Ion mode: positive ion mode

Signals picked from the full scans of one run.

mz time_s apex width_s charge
523.502 937 1.9e1 4 -
521.501 937 1.5e1 4 -
602.569 937 3.3e1 7 -
644.603 937 2.7e1 6 -
182.192 937 2.6e1 4 -
561.514 937 1.9e1 6 -
619.599 938 2.8e1 6 -
623.626 938 2.8e1 5 -
631.592 938 2.1e1 8 -
541.564 938 2.0e1 4 -
505.263 938 1.9e1 6 -
691.715 938 1.3e1 4 -
545.472 938 1.3e1 6 -
145.960 938 3.6e1 5 -
591.565 938 3.3e1 9 -
635.645 938 2.3e1 4 -
651.651 938 2.0e1 4 -
286.916 938 1.7e1 6 -
507.467 938 1.5e1 4 -
100.960 939 2.0e1 15 -
559.512 939 1.5e1 6 -
468.459 939 1.3e1 6 -
577.554 939 3.5e1 11 -
482.469 939 2.7e1 7 -
601.543 939 2.0e1 7 -
579.567 940 4.2e1 14 -
114.014 940 1.7e1 7 -
429.408 940 1.6e1 5 -
113.518 940 1.0e1 2 -
105.954 940 9.1e0 3 -
438.407 940 8.1e0 3 -
339.346 940 4.7e1 10 -
540.555 940 4.6e1 6 -
624.634 940 3.8e1 6 -
496.483 940 3.5e1 8 -
313.278 940 3.3e1 7 -
572.515 940 2.3e1 8 -
183.967 940 1.6e1 8 -
110.019 940 1.3e1 2 -
580.220 940 7.1e0 3 -
652.668 941 4.2e1 7 -
494.469 941 2.1e1 9 -
588.551 941 4.4e1 28 -
534.501 941 3.4e1 9 -
658.634 941 3.1e1 6 -
523.499 941 2.6e1 4 -
603.571 941 2.6e1 12 -
694.703 941 2.3e1 4 -
452.413 941 1.1e1 3 -
660.625 942 4.0e1 4 -
630.595 942 3.4e1 8 -
563.540 942 2.9e1 5 -
556.582 942 1.8e1 5 -
492.447 942 1.3e1 6 -
747.746 942 8.1e0 7 -
510.507 942 4.5e1 5 1
616.583 942 3.9e1 16 -
658.618 942 3.3e1 3 -
102.093 942 1.4e1 4 -
618.590 943 4.7e1 3 -
624.643 943 4.1e1 4 -
567.566 943 3.8e1 13 -
145.954 943 3.2e1 5 -
146.977 943 2.8e1 3 -
569.578 943 2.4e1 3 -
689.674 943 1.9e1 8 -
103.961 943 1.6e1 4 -
698.658 943 1.3e1 5 -
841.517 943 4.2e1 4 -
575.545 943 2.5e1 3 -
142.991 943 2.5e1 15 -
597.618 943 2.0e1 8 -
521.476 943 1.6e1 4 -
241.884 943 1.0e1 8 -
499.519 943 8.1e0 4 -
758.490 944 3.7e1 4 -
145.959 944 3.6e1 3 -
672.643 944 3.0e1 6 -
110.018 944 1.5e1 7 -
170.098 944 9.1e0 7 -
646.622 944 3.7e1 18 -
644.613 944 3.5e1 4 -
506.473 944 2.7e1 12 -
138.979 944 2.0e1 7 -
927.241 944 1.6e1 3 -
645.614 945 2.4e1 6 -
583.590 945 2.4e1 6 -
102.129 945 1.9e1 8 -
686.671 945 1.9e1 5 -
273.166 945 1.4e1 4 -
690.684 945 3.3e1 6 -
662.656 946 4.4e1 16 -
632.604 946 4.2e1 4 -
186.983 946 3.3e1 3 -
549.509 946 2.8e1 4 -
642.593 946 2.5e1 7 -
547.506 946 1.6e1 7 -
595.611 946 3.7e1 7 -
674.662 946 2.9e1 8 -
498.509 946 2.1e1 3 -
509.481 946 2.0e1 12 -
157.085 946 1.2e1 7 -
577.543 947 4.1e1 4 -
522.507 947 3.9e1 18 -
660.644 947 3.5e1 6 1
621.616 947 3.0e1 7 -
397.205 947 2.3e1 4 -
506.484 947 1.8e1 4 -
548.515 947 4.3e1 16 -
593.575 947 4.0e1 7 -
551.538 947 3.8e1 16 -
591.570 947 3.0e1 6 -
658.625 947 2.8e1 2 -
691.670 947 1.5e1 5 -
742.730 947 8.1e0 4 -
582.597 948 4.5e1 14 -
616.579 948 4.2e1 10 -
676.660 948 3.7e1 4 -
574.522 948 3.0e1 3 -
605.578 948 2.9e1 5 -
136.025 948 2.6e1 12 -
715.191 948 2.5e1 7 -
482.477 948 2.2e1 4 -
532.492 948 2.1e1 6 -
504.458 948 2.0e1 5 -
354.198 948 1.8e1 6 -
494.812 948 1.0e1 4 -
284.916 948 2.8e1 8 -
138.984 948 2.0e1 3 -
244.890 948 1.4e1 6 -
478.435 948 1.0e1 3 -
574.532 949 3.5e1 3 -
540.540 949 4.6e1 4 -
567.564 949 3.9e1 4 -
688.663 949 2.8e1 9 -
603.569 949 2.4e1 6 -
633.607 950 3.1e1 6 -
628.584 950 2.9e1 12 -
589.554 950 2.7e1 18 -
635.617 950 2.3e1 3 -
615.562 950 2.1e1 11 -
657.597 950 1.9e1 6 -
485.497 950 9.1e0 5 -
648.639 950 4.5e1 10 -
141.985 950 4.4e1 11 -
508.480 950 2.9e1 13 -
649.633 950 2.6e1 3 -
583.603 950 2.5e1 9 -
494.470 950 1.8e1 3 -
609.619 951 3.0e1 5 -
520.479 951 2.8e1 6 -
615.542 951 2.0e1 5 -
492.450 951 1.3e1 4 -
669.655 951 1.0e1 3 -
302.907 951 7.1e0 4 -
570.603 951 3.6e1 2 -
674.664 951 3.4e1 6 -
534.497 951 3.3e1 8 -
523.507 951 2.7e1 7 -
559.487 951 1.5e1 4 -
614.571 952 4.1e1 4 -
656.619 952 2.7e1 7 -
663.658 952 2.5e1 7 -
339.342 952 1.8e1 6 -
599.542 952 1.7e1 5 -
137.967 952 8.1e0 2 -
553.555 952 3.5e1 4 -
610.629 953 4.1e1 5 -
706.730 953 2.4e1 5 -
542.568 953 2.4e1 7 -
670.628 953 2.2e1 7 -
533.476 953 1.6e1 9 -
138.978 953 1.6e1 9 -
500.522 953 1.5e1 4 -
145.958 953 2.8e1 7 -
700.675 953 2.6e1 5 -
703.692 953 1.5e1 4 -
705.713 953 1.5e1 4 -
712.656 953 1.4e1 4 -
229.144 953 9.7e0 4 -
574.526 954 3.5e1 6 -
514.537 954 1.7e1 8 -
105.959 954 1.1e1 7 -
478.435 954 1.1e1 12 -
114.015 954 8.1e0 9 -
717.709 954 8.1e0 8 -
593.576 954 4.5e1 7 -
112.119 954 8.9e0 3 -
142.104 954 8.1e0 4 -
756.706 954 8.1e0 6 -
563.526 955 2.6e1 9 -
661.617 955 1.9e1 4 -
545.483 955 1.6e1 5 -
453.801 955 1.5e1 6 -
157.082 955 1.2e1 4 -
517.453 955 8.1e0 7 -
588.542 955 4.6e1 3 -
560.514 955 3.7e1 10 -
406.331 955 3.1e1 9 -
595.593 955 2.8e1 7 -
